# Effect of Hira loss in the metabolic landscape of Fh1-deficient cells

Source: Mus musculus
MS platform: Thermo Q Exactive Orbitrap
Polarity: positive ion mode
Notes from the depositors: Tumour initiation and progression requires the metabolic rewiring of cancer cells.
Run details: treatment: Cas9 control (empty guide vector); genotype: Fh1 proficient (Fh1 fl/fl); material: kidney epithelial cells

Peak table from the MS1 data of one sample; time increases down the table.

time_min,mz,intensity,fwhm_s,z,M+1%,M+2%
4.11,106.086,3.3e5,5,-,-,-
4.11,225.123,2.5e5,17,-,-,-
4.12,336.180,6.2e5,50,-,-,-
4.12,218.102,2.9e5,6,-,-,-
4.12,414.259,2.9e5,14,-,-,-
4.12,206.140,2.6e5,5,-,-,-
4.12,169.097,2.4e5,7,-,-,-
4.12,686.200,2.4e5,13,-,-,-
4.12,372.065,2.3e5,5,-,-,-
4.12,392.287,2.2e5,6,-,-,-
4.14,118.081,2.6e6,15,-,-,-
4.14,118.082,2.2e6,5,-,-,-
4.14,111.055,5.7e5,13,-,-,-
4.14,217.118,5.5e5,23,-,-,-
4.14,188.958,3.8e5,24,-,-,-
4.14,187.127,3.4e5,9,-,-,-
4.14,212.117,3.0e5,10,-,-,-
4.14,139.050,2.9e5,9,-,-,-
4.14,109.076,2.9e5,7,-,-,-
4.14,127.086,2.8e5,5,-,-,-
4.14,99.055,2.4e5,9,-,-,-
4.14,438.378,2.4e5,8,-,-,-
4.14,522.378,2.2e5,9,-,-,-
4.16,428.275,6.4e5,10,-,-,-
4.16,198.124,3.4e5,9,-,-,-
4.16,148.060,2.8e5,9,-,-,-
4.20,173.092,3.4e5,21,-,-,-
4.20,178.123,2.9e5,10,-,-,-
4.20,338.160,2.8e5,16,-,-,-
4.20,302.138,2.5e5,15,-,-,-
4.22,130.086,2.6e6,16,-,-,-
4.22,120.093,9.4e5,15,-,-,-
4.22,118.078,6.9e5,20,-,-,-
4.22,438.178,4.9e5,33,-,-,-
4.24,118.093,1.1e6,17,-,-,-
4.24,141.066,7.5e5,14,-,-,-
4.24,118.100,7.4e5,8,-,-,-
4.24,396.168,7.3e5,58,-,-,-
4.24,89.071,3.6e5,8,-,-,-
4.28,460.099,1.1e6,21,-,-,-
4.28,371.217,7.4e5,44,-,-,-
4.28,120.065,4.2e5,21,-,-,-
4.28,519.291,3.7e5,13,-,-,-
4.28,535.301,2.5e5,21,-,-,-
4.30,458.102,1.1e6,23,-,-,-
4.30,134.109,1.0e6,14,-,-,-
4.30,288.191,8.6e5,10,-,-,-
4.30,80.049,5.6e5,14,-,-,-
4.32,134.106,1.9e6,14,-,-,-
4.32,132.109,1.6e6,9,-,-,-
4.32,132.093,9.5e5,10,-,-,-
4.32,174.132,7.0e5,12,-,-,-
4.34,176.139,8.3e5,16,-,-,-
4.34,505.221,7.4e5,30,-,-,-
4.34,193.095,5.5e5,10,-,-,-
4.34,132.118,5.2e5,9,-,-,-
4.34,211.069,4.1e5,8,-,-,-
4.34,114.066,3.8e5,12,-,-,-
4.36,370.233,1.5e6,46,1,22,-
4.36,320.181,5.4e5,10,-,-,-
4.36,82.065,4.7e5,8,-,-,-
4.36,87.093,3.7e5,16,-,-,-
4.36,132.085,3.6e5,13,-,-,-
4.38,422.184,8.9e5,30,-,-,-
4.38,359.217,3.7e5,7,-,-,-
4.39,212.084,1.9e6,27,-,-,-
4.39,515.315,1.5e6,42,-,-,-
4.39,272.125,8.5e5,12,-,-,-
4.39,444.270,6.0e5,16,-,-,-
4.39,84.064,5.0e5,40,-,-,-
4.39,262.143,4.8e5,9,-,-,-
4.39,172.060,4.4e5,8,-,-,-
4.39,345.185,4.0e5,8,-,-,-
4.39,402.212,3.7e5,6,-,-,-
4.39,115.075,3.7e5,13,-,-,-
4.39,158.117,3.6e5,15,-,-,-
4.39,462.096,3.5e5,6,-,-,-
4.41,248.149,9.7e5,13,-,-,-
4.41,137.046,4.8e5,13,-,-,-
4.41,538.162,3.9e5,15,-,-,-
4.41,280.139,3.8e5,19,-,-,-
4.41,265.166,2.7e5,10,-,-,-
4.41,352.142,2.5e5,10,-,-,-
4.43,88.076,1.5e6,30,-,-,-
4.43,506.205,7.4e5,34,-,-,-
4.43,148.060,6.1e5,8,-,-,-
4.43,166.107,3.4e5,8,-,-,-
4.43,227.139,2.5e5,13,-,-,-
4.45,280.121,4.6e5,21,-,-,-
4.45,168.069,3.7e5,69,-,-,-
4.45,127.123,2.5e5,8,-,-,-
4.45,126.091,2.4e5,10,-,-,-
4.47,134.035,1.9e6,6,-,-,-
4.47,164.092,5.6e5,17,-,-,-
4.47,98.984,4.7e5,12,-,-,-
4.47,127.086,2.7e5,17,-,-,-
4.47,174.185,2.4e5,14,-,-,-
4.47,212.074,2.3e5,10,-,-,-
4.49,269.088,3.0e5,9,-,-,-
4.49,242.158,2.6e5,14,-,-,-
4.49,149.071,2.3e5,6,-,-,-
4.51,227.114,4.0e5,15,-,-,-
4.51,133.037,3.7e5,7,-,-,-
4.51,156.077,3.6e5,7,-,-,-
4.51,152.065,3.2e5,10,-,-,-
4.51,198.112,3.1e5,8,-,-,-
4.51,165.102,2.8e5,6,-,-,-
4.51,366.210,2.3e5,14,-,-,-
4.53,135.027,2.4e6,7,-,-,-
4.53,150.065,2.0e6,15,-,-,-
4.53,382.200,1.2e6,86,-,-,-
4.53,212.112,5.2e5,20,-,-,-
4.53,134.031,4.9e5,16,-,-,-
4.53,230.140,3.7e5,10,-,-,-
4.53,212.117,2.8e5,14,-,-,-
4.53,268.103,2.7e5,6,-,-,-
4.55,151.058,2.5e6,14,-,-,-
4.55,150.063,2.2e6,15,-,-,-
4.55,150.068,6.2e5,14,-,-,-
4.55,105.037,3.2e5,8,-,-,-
4.55,578.273,3.1e5,12,-,-,-
4.55,462.226,2.7e5,8,-,-,-
4.55,447.160,2.5e5,14,-,-,-
4.57,87.026,6.9e5,13,-,-,-
4.57,298.096,6.2e5,33,-,-,-
4.57,476.058,5.6e5,14,-,-,-
4.57,339.621,3.5e5,7,-,-,-
4.57,480.052,2.9e5,7,-,-,-
4.57,85.028,2.6e5,9,-,-,-
4.57,615.260,2.3e5,17,-,-,-
4.57,436.199,2.2e5,17,-,-,-
4.59,532.268,2.3e6,12,1,29,-
4.59,213.094,1.4e6,197,-,-,-
4.59,191.085,1.0e6,14,-,-,-
4.59,394.189,5.5e5,20,-,-,-
4.59,205.082,5.2e5,23,-,-,-
4.59,388.189,4.5e5,12,-,-,-
4.59,270.148,4.1e5,12,-,-,-
4.59,166.053,3.9e5,19,-,-,-
4.59,421.199,3.7e5,13,-,-,-
4.59,212.131,2.9e5,6,-,-,-
4.59,248.169,2.6e5,19,-,-,-
4.59,227.064,2.5e5,12,-,-,-
4.59,461.138,2.4e5,30,-,-,-
4.59,383.204,2.4e5,51,-,-,-
4.59,243.134,2.4e5,16,-,-,-
4.59,377.173,2.2e5,9,-,-,-
4.61,102.055,1.9e6,14,-,-,-
4.61,252.126,2.5e5,7,-,-,-
4.61,299.160,2.5e5,10,-,-,-
4.61,198.089,2.2e5,14,-,-,-
4.63,214.099,2.4e6,116,-,-,-
4.63,212.084,2.0e6,92,-,-,-
4.63,88.076,1.9e6,6,-,-,-
4.63,150.053,1.1e6,8,-,-,-
4.63,478.055,6.6e5,15,-,-,-
4.63,389.173,3.2e5,10,-,-,-
4.65,79.021,2.4e6,27,-,-,-
4.65,90.091,1.8e6,50,-,-,-
4.65,212.103,1.6e6,114,-,-,-
4.65,212.077,4.2e5,7,-,-,-
4.65,188.175,3.6e5,71,-,-,-
4.65,100.076,3.1e5,75,-,-,-
4.65,246.108,3.1e5,16,-,-,-
4.65,150.070,3.1e5,15,-,-,-
4.65,124.059,3.0e5,58,-,-,-
4.67,215.094,9.8e5,108,-,-,-
4.67,212.109,8.0e5,118,-,-,-
4.67,148.043,4.0e5,14,-,-,-
4.67,88.112,3.7e5,30,-,-,-
4.67,342.138,2.7e5,7,-,-,-
4.69,139.050,1.0e6,9,-,-,-
4.70,258.153,2.7e5,40,-,-,-
4.70,126.103,2.6e5,51,-,-,-
4.72,113.090,4.6e5,65,-,-,-
4.72,185.092,3.0e5,58,-,-,-
4.72,212.118,2.9e5,15,-,-,-
4.72,89.071,2.8e5,61,-,-,-
4.74,332.005,3.5e5,87,-,-,-
4.74,224.185,2.5e5,27,-,-,-
4.74,174.992,2.3e5,8,-,-,-
4.76,213.123,1.9e6,77,-,-,-
4.76,119.016,5.8e5,13,-,-,-
4.76,374.062,4.0e5,47,-,-,-
4.76,346.031,4.0e5,58,-,-,-
4.76,275.103,2.8e5,51,-,-,-
4.78,287.221,8.3e5,106,-,-,-
4.78,429.278,2.4e5,14,-,-,-
4.78,240.170,2.3e5,15,-,-,-
4.80,157.170,5.0e5,104,-,-,-
4.80,98.984,4.1e5,17,-,-,-
4.82,138.055,3.9e5,27,-,-,-
4.82,170.060,3.2e5,12,-,-,-
4.84,177.069,4.3e5,26,-,-,-
4.84,205.105,3.5e5,13,-,-,-
4.84,112.076,3.2e5,58,-,-,-
4.84,99.055,2.8e5,50,-,-,-
4.86,409.186,1.0e6,12,1,22,-
4.86,132.081,7.8e5,15,-,-,-
4.86,149.023,6.5e5,78,-,-,-
4.86,246.123,4.4e5,14,-,-,-
4.86,372.065,4.3e5,37,-,-,-
4.86,286.201,4.2e5,57,-,-,-
4.86,206.095,4.1e5,15,-,-,-
4.86,177.054,3.4e5,49,-,-,-
4.86,344.227,2.6e5,13,-,-,-
4.88,146.060,1.2e6,13,1,7,-
4.88,144.081,7.1e5,14,-,-,-
4.88,118.065,7.1e5,16,-,-,-
4.88,170.117,6.0e5,15,-,-,-
4.88,332.185,4.5e5,55,-,-,-
4.88,170.081,2.5e5,58,-,-,-
4.90,332.999,3.9e5,67,-,-,-
4.90,130.065,3.6e5,20,-,-,-
4.90,270.110,2.5e5,12,-,-,-
4.90,443.228,2.4e5,7,-,-,-
4.92,139.050,2.7e6,14,-,-,-
4.92,90.091,2.0e6,13,-,-,-
4.92,88.076,1.7e6,23,-,-,-
4.92,159.092,1.0e6,16,-,-,-
4.92,212.078,4.5e5,58,-,-,-
4.92,414.259,4.3e5,46,-,-,-
4.92,98.983,4.2e5,6,-,-,-
4.92,140.011,3.6e5,55,-,-,-
4.92,199.180,2.7e5,23,-,-,-
4.92,188.062,2.3e5,14,-,-,-
4.94,199.105,7.3e5,14,-,-,-
4.94,587.307,6.2e5,18,-,-,-
4.96,139.073,2.4e5,12,-,-,-
5.00,141.113,4.4e5,64,-,-,-
5.00,257.124,2.8e5,20,-,-,-
5.04,428.275,7.9e5,61,-,-,-
5.04,258.108,4.8e5,14,-,-,-
5.04,323.174,4.8e5,84,-,-,-
5.04,98.984,3.5e5,13,-,-,-
5.04,685.202,2.8e5,39,-,-,-
5.04,218.102,2.7e5,44,-,-,-
5.06,228.097,8.3e5,15,-,-,-
5.06,126.055,5.0e5,85,-,-,-
5.06,285.180,3.4e5,49,-,-,-
5.06,486.280,3.4e5,30,-,-,-
5.06,180.102,2.9e5,53,-,-,-
5.06,249.123,2.4e5,26,-,-,-
5.07,74.097,1.4e6,15,-,-,-
5.07,157.061,9.1e5,23,-,-,-
5.07,188.958,4.7e5,76,-,-,-
5.07,158.081,3.8e5,76,-,-,-
5.07,226.107,3.7e5,75,-,-,-
5.07,128.071,3.3e5,70,-,-,-
5.07,229.118,2.9e5,37,-,-,-
5.07,161.092,2.7e5,42,-,-,-
5.07,284.196,2.3e5,40,-,-,-
5.07,134.081,2.3e5,9,-,-,-
5.09,315.158,2.2e6,44,1,12,-
5.09,405.199,4.6e5,49,-,-,-
5.09,98.984,4.1e5,15,-,-,-
5.09,250.988,2.4e5,21,-,-,-
5.11,217.107,3.3e5,85,-,-,-
5.13,190.107,8.3e5,115,-,-,-
5.13,198.124,3.2e5,77,-,-,-
5.13,232.118,3.1e5,81,-,-,-
5.13,183.101,2.3e5,22,-,-,-
5.15,252.997,5.9e5,103,-,-,-
5.15,129.102,4.3e5,20,-,-,-
5.17,455.180,1.6e6,16,1,21,-
5.17,112.050,1.1e6,13,-,-,-
5.17,204.134,6.8e5,28,-,-,-
5.17,305.251,4.0e5,46,-,-,-
5.17,205.118,3.7e5,19,-,-,-
5.17,183.078,3.3e5,46,-,-,-
5.17,136.062,3.1e5,57,-,-,-
5.17,156.138,3.1e5,85,-,-,-
5.17,151.087,3.1e5,30,-,-,-
5.17,200.173,2.4e5,19,-,-,-
5.17,245.149,2.4e5,40,-,-,-
5.17,253.179,2.4e5,23,-,-,-
5.17,275.258,2.2e5,41,-,-,-
5.19,88.076,1.8e6,16,-,-,-
5.19,74.060,5.3e5,67,-,-,-
5.19,111.055,4.7e5,65,-,-,-
5.19,136.087,3.5e5,57,-,-,-
5.19,147.076,3.1e5,32,-,-,-
5.19,223.096,2.5e5,30,-,-,-
5.19,385.196,2.2e5,32,-,-,-
5.21,182.048,5.2e5,18,-,-,-
5.23,150.058,1.7e6,18,-,-,-
5.23,212.112,4.6e5,58,-,-,-
5.25,148.097,2.7e6,21,1,8,-
5.25,359.184,4.3e5,18,-,-,-
5.25,261.159,3.1e5,47,-,-,-
5.25,308.196,2.7e5,22,-,-,-
5.29,227.114,2.4e5,16,-,-,-
5.29,294.133,2.3e5,51,-,-,-
5.31,279.159,6.0e5,96,-,-,-
5.31,190.957,4.5e5,55,-,-,-
5.31,244.118,4.0e5,77,-,-,-
5.31,438.378,2.4e5,11,-,-,-
5.33,79.021,2.3e6,40,-,-,-
5.33,86.060,6.1e5,89,-,-,-
5.33,129.066,5.4e5,80,-,-,-
5.33,204.087,5.1e5,43,-,-,-
5.33,100.112,3.8e5,58,-,-,-
5.33,405.171,2.5e5,11,-,-,-
5.35,118.081,4.9e5,8,-,-,-
5.35,127.050,2.8e5,12,-,-,-
5.35,342.202,2.6e5,26,-,-,-
5.35,172.097,2.5e5,48,-,-,-
5.35,212.075,2.5e5,14,-,-,-
5.35,188.092,2.3e5,18,-,-,-
5.37,116.071,2.2e6,7,-,-,-
5.37,98.983,4.5e5,13,-,-,-
5.37,169.097,2.8e5,49,-,-,-
5.37,205.037,2.2e5,25,-,-,-
5.39,166.107,1.3e6,14,-,-,-
5.39,130.159,8.7e5,19,-,-,-
5.39,276.195,6.2e5,65,-,-,-
5.39,288.144,4.3e5,77,-,-,-
5.39,686.200,2.9e5,10,-,-,-
5.41,212.105,2.0e6,118,-,-,-
5.41,472.231,3.8e5,19,-,-,-
5.43,280.121,4.6e5,30,-,-,-
5.43,786.598,4.2e5,24,-,-,-
5.43,246.133,2.9e5,57,-,-,-
5.43,758.567,2.8e5,26,-,-,-
5.45,203.139,4.7e5,23,-,-,-
5.45,289.139,2.2e5,49,-,-,-
5.46,184.073,2.8e5,35,-,-,-
5.46,419.184,2.2e5,23,-,-,-
5.48,261.144,2.0e6,36,-,-,-
5.48,396.168,7.9e5,28,1,22,-
5.48,336.180,5.4e5,40,-,-,-
5.48,247.128,3.5e5,31,-,-,-
5.48,331.201,3.4e5,62,-,-,-
5.48,166.072,2.6e5,10,-,-,-
5.48,761.586,2.3e5,13,-,-,-
5.48,244.133,2.2e5,14,-,-,-
5.50,118.081,1.9e6,5,-,-,-
5.50,444.086,9.0e5,26,-,-,-
5.50,336.147,5.6e5,34,-,-,-
5.50,196.080,4.4e5,37,-,-,-
5.50,358.233,2.2e5,22,-,-,-
5.54,80.049,4.1e5,16,-,-,-
5.54,506.223,2.2e5,21,-,-,-
5.56,329.173,1.5e6,28,1,15,-
5.56,356.217,1.2e6,22,1,21,-
5.56,270.148,9.3e5,19,-,-,-
5.56,732.552,2.7e5,16,-,-,-
5.56,406.189,2.7e5,29,-,-,-
5.56,193.095,2.5e5,16,-,-,-
5.56,94.065,2.4e5,7,-,-,-
5.56,172.110,2.4e5,19,-,-,-
5.56,502.301,2.2e5,19,-,-,-
5.58,79.021,2.2e6,15,-,-,-
5.58,119.083,1.1e6,17,-,-,-
5.58,96.081,8.1e5,19,-,-,-
5.58,126.142,6.2e5,15,-,-,-
5.58,297.159,6.0e5,33,-,-,-
5.58,388.196,5.0e5,36,-,-,-
5.58,410.183,3.3e5,22,-,-,-
5.58,95.024,2.2e5,9,-,-,-
5.60,118.082,2.2e6,15,-,-,-
5.62,501.299,1.1e6,23,-,-,-
5.62,422.184,9.6e5,27,-,-,-
5.62,357.201,7.7e5,27,1,23,-
5.62,506.205,7.1e5,26,1,39,-
5.62,126.131,6.5e5,7,-,-,-
5.62,430.254,4.7e5,19,-,-,-
5.62,760.583,4.2e5,29,-,-,-
5.62,127.133,3.9e5,16,-,-,-
5.62,505.275,2.5e5,10,-,-,-
5.62,436.199,2.5e5,10,-,-,-
5.62,445.090,2.5e5,15,-,-,-
5.62,615.260,2.3e5,8,-,-,-
5.62,332.170,2.2e5,9,-,-,-
5.64,446.083,9.0e5,29,-,-,-
5.64,380.173,8.4e5,38,-,-,-
5.64,505.221,8.1e5,21,-,-,-
5.64,438.178,6.1e5,24,1,19,-
5.64,262.143,4.6e5,29,-,-,-
5.64,177.087,3.3e5,13,-,-,-
5.64,509.349,3.2e5,12,-,-,-
5.64,448.080,3.0e5,21,-,-,-
5.64,156.077,2.6e5,12,-,-,-
5.64,72.079,2.2e5,14,-,-,-
5.66,125.130,2.6e6,17,-,-,-
5.66,167.163,1.9e6,19,1,9,-
5.66,228.123,1.2e6,27,1,9,-
5.66,337.224,6.1e5,16,-,-,-
5.66,384.179,5.1e5,26,-,-,-
5.66,144.102,3.3e5,19,-,-,-
5.66,145.097,2.4e5,26,-,-,-
5.66,537.280,2.3e5,15,-,-,-
5.66,256.165,2.2e5,19,-,-,-
5.68,79.125,4.3e5,17,-,-,-
5.70,508.346,1.2e6,16,-,-,-
5.70,384.221,5.5e5,94,-,-,-
5.70,421.199,4.2e5,24,-,-,-
5.70,117.067,2.9e5,8,-,-,-
5.70,326.159,2.2e5,10,-,-,-
5.72,82.053,8.2e5,245,-,-,-
